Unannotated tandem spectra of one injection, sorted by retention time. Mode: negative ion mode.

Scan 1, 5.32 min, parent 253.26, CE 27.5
83.06 | 1 / 111.04 | 1 / 154.81 | 1 / 235.22 | 15 / 236.21 | 2 / 238.11 | 1 / 253.18 | 100

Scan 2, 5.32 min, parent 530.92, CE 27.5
253.15 | 100 / 254.27 | 25 / 255.24 | 3 / 303.33 | 10

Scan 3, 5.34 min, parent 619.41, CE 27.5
205.14 | 2 / 222.91 | 6 / 241.04 | 35 / 242.07 | 2 / 259.26 | 10 / 260.37 | 1 / 303.27 | 100 / 304.23 | 18 / 315.06 | 46 / 316.08 | 2 / 333.12 | 3 / 439.21 | 65 / 440.29 | 16 / 457.19 | 2

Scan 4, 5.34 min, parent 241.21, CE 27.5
223.19 | 7 / 223.97 | 1 / 225.27 | 1 / 241.20 | 100

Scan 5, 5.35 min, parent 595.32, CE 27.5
222.94 | 5 / 240.93 | 46 / 242.12 | 3 / 279.25 | 100 / 280.36 | 19 / 315.05 | 53 / 316.29 | 4 / 333.03 | 3 / 415.24 | 72 / 416.29 | 17 / 433.36 | 3

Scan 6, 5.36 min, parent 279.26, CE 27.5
83.07 | 1 / 207.30 | 1 / 243.31 | 3 / 259.25 | 4 / 261.15 | 100 / 262.32 | 11 / 279.27 | 3

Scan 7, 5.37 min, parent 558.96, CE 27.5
278.19 | 10 / 337.03 | 8 / 427.44 | 100 / 428.47 | 17 / 470.15 | 27 / 501.03 | 44 / 512.43 | 53 / 514.27 | 12 / 516.01 | 31 / 527.44 | 5 / 530.29 | 32 / 539.68 | 23 / 541.19 | 38 / 544.31 | 8

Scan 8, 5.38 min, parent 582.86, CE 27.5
267.12 | 2 / 279.20 | 100 / 280.26 | 11 / 281.26 | 4 / 403.30 | 3 / 540.71 | 1

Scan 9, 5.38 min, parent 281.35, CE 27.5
83.17 | 1 / 244.16 | 1 / 260.25 | 4 / 262.23 | 100 / 263.25 | 9 / 264.09 | 1

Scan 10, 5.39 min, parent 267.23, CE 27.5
83.31 | 1 / 95.11 | 2 / 97.19 | 1 / 169.49 | 1 / 231.34 | 7 / 249.30 | 90 / 250.28 | 15 / 267.30 | 100

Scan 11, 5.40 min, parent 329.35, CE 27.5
205.18 | 1 / 231.21 | 8 / 251.28 | 3 / 285.28 | 100 / 311.27 | 4

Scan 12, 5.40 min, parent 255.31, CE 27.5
164.98 | 1 / 236.64 | 4 / 237.26 | 20 / 255.28 | 100

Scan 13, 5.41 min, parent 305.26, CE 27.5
191.02 | 1 / 206.69 | 2 / 207.33 | 4 / 219.36 | 2 / 259.97 | 1 / 261.23 | 100 / 262.40 | 11 / 285.27 | 4 / 286.36 | 2 / 287.22 | 27 / 288.38 | 6 / 289.30 | 2 / 303.24 | 3

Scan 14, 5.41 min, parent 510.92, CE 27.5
152.81 | 28 / 227.05 | 66 / 281.36 | 100 / 282.91 | 38 / 308.40 | 72 / 324.32 | 29 / 336.11 | 34 / 436.10 | 38 / 462.49 | 32 / 463.66 | 51 / 478.74 | 70 / 479.62 | 28 / 495.67 | 52 / 497.18 | 37

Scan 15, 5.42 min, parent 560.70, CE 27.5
255.21 | 26 / 256.05 | 8 / 271.05 | 3 / 279.26 | 24 / 280.41 | 7 / 281.12 | 9 / 296.10 | 5 / 305.37 | 7 / 427.44 | 100 / 428.35 | 32 / 429.13 | 10 / 473.22 | 6 / 515.39 | 5 / 530.50 | 5

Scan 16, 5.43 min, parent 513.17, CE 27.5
255.18 | 100 / 256.17 | 83

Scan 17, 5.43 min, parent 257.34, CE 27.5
238.29 | 43 / 239.21 | 5 / 240.24 | 3 / 257.32 | 100

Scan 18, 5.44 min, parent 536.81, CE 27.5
281.21 | 27 / 283.45 | 53 / 297.29 | 99 / 308.48 | 28 / 310.36 | 75 / 311.27 | 57 / 336.40 | 27 / 403.33 | 100 / 405.51 | 32 / 435.24 | 39 / 489.68 | 29 / 491.59 | 33 / 505.54 | 68 / 506.54 | 86

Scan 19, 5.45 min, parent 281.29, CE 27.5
263.30 | 11 / 281.22 | 100

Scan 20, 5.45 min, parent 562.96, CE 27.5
297.55 | 22 / 303.05 | 28 / 417.28 | 35 / 429.43 | 26 / 517.70 | 33 / 518.99 | 100 / 519.70 | 21 / 520.42 | 40 / 521.49 | 35 / 532.52 | 29 / 534.54 | 27 / 543.73 | 24 / 545.31 | 88 / 548.64 | 25

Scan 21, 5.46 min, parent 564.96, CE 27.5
281.37 | 100 / 282.34 | 64 / 283.28 | 2

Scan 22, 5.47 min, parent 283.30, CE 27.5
82.95 | 2 / 96.03 | 2 / 97.11 | 3 / 111.16 | 3 / 128.09 | 2 / 150.11 | 4 / 155.79 | 4 / 246.48 | 5 / 260.88 | 3 / 263.59 | 7 / 264.22 | 100 / 265.22 | 16 / 266.39 | 9 / 283.39 | 23

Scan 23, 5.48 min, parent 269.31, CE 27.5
251.23 | 60 / 252.42 | 17 / 269.30 | 100

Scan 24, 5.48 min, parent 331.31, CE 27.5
233.17 | 12 / 234.35 | 5 / 247.11 | 1 / 259.19 | 1 / 287.21 | 100 / 288.27 | 16 / 295.37 | 2 / 313.24 | 50 / 314.36 | 9

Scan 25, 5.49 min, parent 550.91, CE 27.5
268.44 | 36 / 269.32 | 100 / 281.38 | 79 / 326.37 | 43 / 327.45 | 53 / 415.50 | 39 / 417.40 | 41 / 418.43 | 50 / 478.37 | 44 / 493.53 | 38 / 505.45 | 34 / 517.22 | 50 / 520.39 | 74 / 533.56 | 39

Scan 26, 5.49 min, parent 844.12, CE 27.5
697.43 | 32 / 721.50 | 2 / 723.46 | 69 / 724.51 | 15 / 766.43 | 8 / 767.49 | 8 / 768.67 | 5 / 769.63 | 1 / 780.56 | 3 / 781.83 | 7 / 782.57 | 100 / 792.43 | 17 / 793.57 | 4 / 794.70 | 1

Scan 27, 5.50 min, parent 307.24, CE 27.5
181.98 | 2 / 271.40 | 2 / 287.39 | 3 / 289.26 | 100 / 290.32 | 17 / 307.37 | 1

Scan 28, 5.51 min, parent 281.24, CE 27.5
83.12 | 2 / 94.82 | 2 / 96.90 | 5 / 135.19 | 1 / 140.09 | 1 / 168.99 | 2 / 195.18 | 2 / 221.30 | 1 / 236.19 | 4 / 262.05 | 2 / 263.29 | 100 / 264.23 | 30 / 281.27 | 31

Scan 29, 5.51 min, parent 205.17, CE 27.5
189.11 | 4 / 190.14 | 1 / 205.07 | 100

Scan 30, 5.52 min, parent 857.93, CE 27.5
269.43 | 4 / 303.44 | 5 / 391.22 | 8 / 392.07 | 6 / 553.39 | 72 / 554.31 | 89 / 555.41 | 10 / 577.21 | 54 / 578.26 | 100 / 579.33 | 18 / 709.48 | 8 / 735.62 | 9 / 794.45 | 25 / 857.85 | 6

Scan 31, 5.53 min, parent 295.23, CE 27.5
154.92 | 2 / 177.16 | 4 / 179.27 | 2 / 193.05 | 3 / 199.90 | 3 / 211.25 | 5 / 222.16 | 2 / 237.18 | 6 / 241.10 | 2 / 249.99 | 3 / 253.35 | 4 / 277.28 | 100 / 278.37 | 21 / 295.34 | 31

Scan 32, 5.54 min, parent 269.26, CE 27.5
175.22 | 1 / 221.11 | 1 / 221.83 | 5 / 223.89 | 1 / 225.28 | 2 / 238.13 | 4 / 240.29 | 1 / 251.18 | 40 / 252.29 | 13 / 254.28 | 1 / 269.21 | 100

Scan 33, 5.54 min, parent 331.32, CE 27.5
313.28 | 100 / 314.26 | 21 / 331.37 | 5

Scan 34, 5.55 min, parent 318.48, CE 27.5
152.61 | 3 / 203.59 | 1 / 245.09 | 2 / 254.90 | 3 / 273.24 | 3 / 274.20 | 3 / 284.97 | 7 / 286.38 | 1 / 297.59 | 16 / 298.46 | 100 / 299.53 | 28 / 318.53 | 4

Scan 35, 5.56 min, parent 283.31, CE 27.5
135.03 | 1 / 137.12 | 1 / 163.06 | 2 / 174.02 | 7 / 198.07 | 1 / 209.07 | 2 / 212.03 | 3 / 239.18 | 5 / 241.08 | 2 / 250.29 | 3 / 251.20 | 2 / 265.12 | 66 / 266.41 | 10 / 283.23 | 100

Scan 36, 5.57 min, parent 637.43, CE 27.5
295.33 | 14 / 296.25 | 3 / 316.61 | 4 / 317.50 | 77 / 318.56 | 100 / 319.55 | 5 / 386.36 | 2 / 432.24 | 2 / 505.37 | 65 / 506.40 | 30 / 574.26 | 3 / 575.65 | 2 / 581.52 | 3 / 637.51 | 4

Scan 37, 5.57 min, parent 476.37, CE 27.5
196.07 | 1 / 214.09 | 1 / 279.19 | 100 / 280.24 | 6

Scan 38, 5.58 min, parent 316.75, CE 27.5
230.89 | 7 / 285.42 | 11 / 289.31 | 4 / 296.36 | 32 / 297.51 | 100 / 298.52 | 17

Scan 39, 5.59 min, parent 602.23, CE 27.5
223.30 | 23 / 253.19 | 29 / 283.28 | 31 / 295.17 | 33 / 338.12 | 26 / 339.08 | 57 / 360.44 | 30 / 527.45 | 100 / 545.52 | 46 / 558.48 | 24 / 559.40 | 40 / 569.19 | 93 / 570.40 | 42 / 584.31 | 68

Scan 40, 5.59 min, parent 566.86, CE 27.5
309.47 | 41 / 313.57 | 47 / 314.25 | 22 / 367.51 | 41 / 477.39 | 99 / 492.45 | 33 / 511.46 | 41 / 519.92 | 31 / 523.57 | 48 / 535.50 | 34 / 537.21 | 23 / 549.62 | 100 / 551.25 | 93 / 566.54 | 74

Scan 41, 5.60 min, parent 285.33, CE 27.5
174.17 | 2 / 251.20 | 11 / 266.34 | 100 / 267.50 | 7 / 285.42 | 24

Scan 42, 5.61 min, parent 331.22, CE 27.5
313.31 | 100 / 314.23 | 19 / 331.33 | 4

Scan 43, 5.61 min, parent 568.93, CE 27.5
283.25 | 100 / 284.29 | 3 / 407.26 | 2

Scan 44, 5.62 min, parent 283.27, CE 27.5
147.08 | 1 / 201.17 | 2 / 265.15 | 76 / 265.81 | 5 / 266.41 | 14 / 283.34 | 100

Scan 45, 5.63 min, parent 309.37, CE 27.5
154.93 | 8 / 178.16 | 3 / 183.47 | 9 / 191.37 | 5 / 211.33 | 3 / 221.09 | 7 / 233.11 | 4 / 265.11 | 11 / 281.19 | 4 / 291.35 | 100 / 292.15 | 15 / 292.98 | 7 / 295.13 | 4 / 309.40 | 70

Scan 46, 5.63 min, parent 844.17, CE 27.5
697.38 | 29 / 721.71 | 2 / 723.46 | 55 / 724.43 | 12 / 766.37 | 2 / 767.36 | 7 / 768.53 | 2 / 780.43 | 4 / 781.42 | 2 / 782.49 | 100 / 792.52 | 19 / 793.56 | 8 / 794.58 | 2

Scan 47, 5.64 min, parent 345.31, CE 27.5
313.23 | 100 / 314.23 | 22 / 327.31 | 2 / 331.27 | 5 / 332.38 | 1

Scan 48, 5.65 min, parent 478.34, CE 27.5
281.26 | 100 / 282.35 | 2

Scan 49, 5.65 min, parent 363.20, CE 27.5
271.18 | 100 / 289.13 | 50

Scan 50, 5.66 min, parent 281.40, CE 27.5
141.00 | 4 / 225.07 | 4 / 236.52 | 7 / 237.15 | 14 / 238.95 | 6 / 240.45 | 4 / 248.33 | 4 / 251.03 | 6 / 254.23 | 6 / 261.22 | 12 / 262.34 | 31 / 263.18 | 100 / 264.30 | 16 / 281.19 | 75

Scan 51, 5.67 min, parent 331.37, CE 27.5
313.23 | 100 / 314.25 | 26 / 331.27 | 5

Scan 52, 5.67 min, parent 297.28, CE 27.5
110.77 | 7 / 155.65 | 4 / 182.89 | 6 / 198.33 | 4 / 213.19 | 6 / 223.08 | 4 / 242.15 | 4 / 252.63 | 7 / 254.33 | 5 / 269.45 | 4 / 278.62 | 12 / 279.33 | 100 / 280.35 | 16 / 297.35 | 60

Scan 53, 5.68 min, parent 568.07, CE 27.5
311.26 | 2 / 313.20 | 4 / 338.60 | 2 / 365.55 | 2 / 407.26 | 100 / 433.31 | 4 / 477.37 | 2 / 522.59 | 4 / 523.64 | 3 / 534.59 | 3 / 536.56 | 3 / 546.44 | 2 / 548.61 | 3 / 549.78 | 4

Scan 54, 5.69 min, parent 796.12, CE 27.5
311.30 | 10 / 476.23 | 48 / 536.45 | 19 / 648.69 | 11 / 680.51 | 23 / 681.50 | 9 / 731.25 | 79 / 732.23 | 22 / 733.49 | 17 / 749.32 | 100 / 750.33 | 31 / 751.30 | 9 / 774.85 | 29 / 775.70 | 34

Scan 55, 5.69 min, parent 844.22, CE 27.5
697.41 | 29 / 723.37 | 60 / 724.32 | 14 / 765.59 | 1 / 766.54 | 4 / 767.48 | 7 / 768.65 | 4 / 780.50 | 5 / 782.50 | 100 / 792.47 | 22 / 793.41 | 10 / 794.56 | 5 / 826.41 | 1

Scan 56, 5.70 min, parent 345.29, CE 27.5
313.30 | 100 / 314.29 | 20 / 327.16 | 2 / 331.29 | 4 / 332.30 | 1

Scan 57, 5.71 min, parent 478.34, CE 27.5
196.08 | 1 / 214.07 | 1 / 281.26 | 100 / 282.29 | 4

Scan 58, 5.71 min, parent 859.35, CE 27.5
279.12 | 7 / 281.28 | 18 / 297.05 | 4 / 417.15 | 21 / 577.31 | 7 / 579.30 | 26 / 580.46 | 8 / 597.32 | 5 / 697.32 | 18 / 723.45 | 46 / 724.50 | 10 / 782.46 | 100 / 783.38 | 5 / 795.50 | 6

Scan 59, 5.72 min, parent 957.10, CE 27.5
281.22 | 11 / 478.31 | 100

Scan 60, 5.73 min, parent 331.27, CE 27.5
313.34 | 100 / 314.31 | 15 / 331.29 | 3

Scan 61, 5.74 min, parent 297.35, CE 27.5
197.02 | 12 / 200.98 | 7 / 225.16 | 5 / 228.14 | 7 / 252.38 | 6 / 253.37 | 8 / 255.18 | 10 / 269.43 | 5 / 278.02 | 12 / 279.22 | 100 / 280.28 | 19 / 281.34 | 11 / 282.56 | 6 / 297.35 | 53

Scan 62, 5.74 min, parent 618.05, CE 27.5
225.26 | 6 / 253.29 | 20 / 254.37 | 5 / 315.17 | 13 / 457.21 | 100 / 483.15 | 14 / 540.44 | 5 / 541.87 | 33 / 542.48 | 94 / 555.24 | 6 / 556.25 | 8 / 585.57 | 8 / 599.51 | 15 / 600.67 | 20

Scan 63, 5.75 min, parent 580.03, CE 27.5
353.43 | 2 / 378.48 | 2 / 433.22 | 100 / 459.22 | 7 / 504.45 | 2 / 505.35 | 1 / 518.39 | 4 / 528.44 | 2 / 529.42 | 2 / 546.62 | 2 / 548.46 | 4 / 549.61 | 2

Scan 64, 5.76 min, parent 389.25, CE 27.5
147.09 | 2 / 191.10 | 1 / 243.14 | 1 / 271.30 | 3 / 297.22 | 100 / 315.19 | 80

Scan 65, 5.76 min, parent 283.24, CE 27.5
83.01 | 13 / 109.05 | 8 / 135.03 | 17 / 159.08 | 8 / 161.01 | 6 / 163.16 | 7 / 174.14 | 59 / 187.16 | 31 / 189.02 | 8 / 199.08 | 29 / 255.24 | 8 / 263.24 | 9 / 265.17 | 100 / 266.19 | 18

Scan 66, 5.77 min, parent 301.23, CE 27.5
163.08 | 1 / 203.18 | 5 / 257.18 | 100 / 283.26 | 4

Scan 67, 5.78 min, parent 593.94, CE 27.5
207.07 | 16 / 339.31 | 20 / 364.58 | 27 / 366.52 | 34 / 367.42 | 35 / 392.41 | 58 / 408.30 | 15 / 433.24 | 69 / 544.63 | 18 / 560.47 | 36 / 561.52 | 21 / 562.67 | 100 / 563.66 | 36 / 574.74 | 16

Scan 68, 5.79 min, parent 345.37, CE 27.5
313.24 | 100 / 314.29 | 21 / 327.25 | 2 / 331.21 | 4 / 332.40 | 1

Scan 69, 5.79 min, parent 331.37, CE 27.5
313.27 | 100 / 314.40 | 24 / 331.24 | 4

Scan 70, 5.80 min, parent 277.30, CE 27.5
179.13 | 6 / 205.06 | 1 / 233.20 | 100 / 234.24 | 4 / 257.27 | 3 / 259.22 | 28 / 260.10 | 5 / 261.20 | 1 / 275.31 | 3

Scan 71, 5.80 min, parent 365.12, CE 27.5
273.22 | 100 / 291.24 | 52

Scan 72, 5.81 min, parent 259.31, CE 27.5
80.97 | 13 / 83.05 | 52 / 95.02 | 13 / 96.95 | 37 / 108.98 | 34 / 123.05 | 16 / 149.08 | 14 / 159.06 | 22 / 163.09 | 17 / 203.09 | 22 / 231.15 | 53 / 239.19 | 100 / 240.18 | 15 / 241.16 | 21

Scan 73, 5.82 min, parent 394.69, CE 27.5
295.45 | 12 / 331.42 | 11 / 338.23 | 100 / 349.43 | 25 / 350.25 | 13 / 351.06 | 44 / 363.04 | 31 / 365.32 | 20 / 366.40 | 42 / 374.05 | 12 / 375.57 | 16 / 376.29 | 16 / 377.33 | 55 / 394.46 | 16

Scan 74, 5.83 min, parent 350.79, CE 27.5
233.26 | 100 / 259.22 | 20 / 277.23 | 22 / 317.38 | 2 / 321.38 | 2 / 323.37 | 2 / 330.43 | 3 / 335.19 | 31 / 336.25 | 18

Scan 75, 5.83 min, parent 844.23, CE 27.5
697.40 | 37 / 723.44 | 67 / 724.42 | 14 / 766.55 | 3 / 767.57 | 9 / 768.58 | 6 / 769.58 | 5 / 780.51 | 12 / 782.49 | 100 / 792.51 | 66 / 793.53 | 19 / 794.64 | 12 / 808.17 | 7 / 826.36 | 3

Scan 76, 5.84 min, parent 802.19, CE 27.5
490.46 | 9 / 655.56 | 34 / 669.60 | 49 / 670.59 | 25 / 681.43 | 91 / 682.26 | 12 / 725.92 | 8 / 726.67 | 29 / 739.40 | 19 / 740.51 | 100 / 741.41 | 11 / 742.68 | 9 / 762.53 | 9 / 782.08 | 9

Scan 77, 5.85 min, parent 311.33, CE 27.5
170.05 | 1 / 182.94 | 22 / 197.75 | 5 / 226.03 | 1 / 247.26 | 2 / 248.07 | 2 / 267.05 | 6 / 293.34 | 100 / 294.19 | 20 / 296.25 | 2 / 311.39 | 22

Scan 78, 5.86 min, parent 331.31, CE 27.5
313.30 | 100 / 314.29 | 17 / 331.26 | 3

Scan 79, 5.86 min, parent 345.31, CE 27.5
313.29 | 100 / 314.29 | 21 / 327.25 | 2 / 331.25 | 5 / 332.37 | 1

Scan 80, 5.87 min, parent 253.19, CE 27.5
97.11 | 1 / 118.06 | 1 / 127.07 | 1 / 169.10 | 2 / 207.09 | 1 / 207.88 | 1 / 209.22 | 1 / 216.85 | 1 / 233.10 | 3 / 235.24 | 18 / 236.14 | 4 / 253.24 | 100

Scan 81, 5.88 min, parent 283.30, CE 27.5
108.89 | 7 / 135.08 | 11 / 174.21 | 22 / 187.02 | 14 / 199.15 | 13 / 239.14 | 7 / 254.10 | 8 / 255.11 | 10 / 263.16 | 10 / 264.63 | 27 / 265.27 | 70 / 266.25 | 18 / 267.04 | 7 / 283.17 | 100

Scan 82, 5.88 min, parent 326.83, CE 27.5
175.31 | 2 / 182.95 | 4 / 184.07 | 4 / 185.00 | 3 / 191.00 | 3 / 250.51 | 3 / 281.21 | 3 / 283.19 | 24 / 291.19 | 3 / 295.20 | 4 / 307.28 | 6 / 308.07 | 5 / 309.23 | 100 / 325.27 | 14

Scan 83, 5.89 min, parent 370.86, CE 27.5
253.35 | 43 / 254.88 | 16 / 312.12 | 32 / 313.19 | 57 / 323.34 | 17 / 326.21 | 47 / 327.13 | 47 / 341.34 | 14 / 351.19 | 12 / 352.27 | 40 / 353.17 | 100 / 354.25 | 96 / 355.32 | 22 / 369.32 | 54

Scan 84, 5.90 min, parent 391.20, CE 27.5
147.13 | 2 / 193.08 | 1 / 245.14 | 1 / 273.26 | 2 / 299.21 | 100 / 317.17 | 45

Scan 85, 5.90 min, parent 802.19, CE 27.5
281.30 | 8 / 327.32 | 10 / 655.38 | 30 / 669.10 | 11 / 669.72 | 61 / 670.62 | 30 / 681.45 | 100 / 682.45 | 17 / 725.30 | 11 / 726.57 | 33 / 727.64 | 12 / 739.88 | 21 / 740.64 | 97 / 749.69 | 17

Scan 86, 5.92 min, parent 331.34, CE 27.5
313.27 | 100 / 314.32 | 23 / 331.26 | 4

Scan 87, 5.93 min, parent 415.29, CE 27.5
147.04 | 1 / 183.05 | 1 / 217.15 | 1 / 269.21 | 2 / 279.18 | 1 / 281.26 | 2 / 297.25 | 11 / 323.25 | 100 / 341.18 | 98 / 371.19 | 4 / 397.18 | 2

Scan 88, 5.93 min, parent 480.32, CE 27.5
408.49 | 12 / 409.31 | 100 / 421.30 | 3 / 423.48 | 10 / 424.31 | 67 / 425.32 | 4 / 437.41 | 4

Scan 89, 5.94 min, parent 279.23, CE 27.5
96.84 | 1 / 233.36 | 1 / 234.22 | 3 / 243.28 | 3 / 244.21 | 1 / 259.20 | 6 / 261.16 | 100 / 262.23 | 21 / 279.26 | 4

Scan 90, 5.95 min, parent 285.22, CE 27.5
82.96 | 4 / 123.01 | 6 / 136.98 | 3 / 149.09 | 4 / 159.15 | 9 / 161.10 | 6 / 174.05 | 68 / 189.19 | 11 / 201.18 | 13 / 229.26 | 4 / 239.19 | 3 / 265.17 | 10 / 267.18 | 100 / 268.27 | 16

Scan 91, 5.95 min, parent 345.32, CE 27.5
313.33 | 100 / 314.29 | 24 / 327.17 | 2 / 331.25 | 5 / 332.38 | 1

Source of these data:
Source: Rattus norvegicus
Instrument: Thermo Q Exactive Orbitrap
Material: brain tissue
Method: negative mode, reversed phase C18-PFP
Run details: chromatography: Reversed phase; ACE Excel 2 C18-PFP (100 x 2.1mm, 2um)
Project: Cocaine administration and withdrawal
Repository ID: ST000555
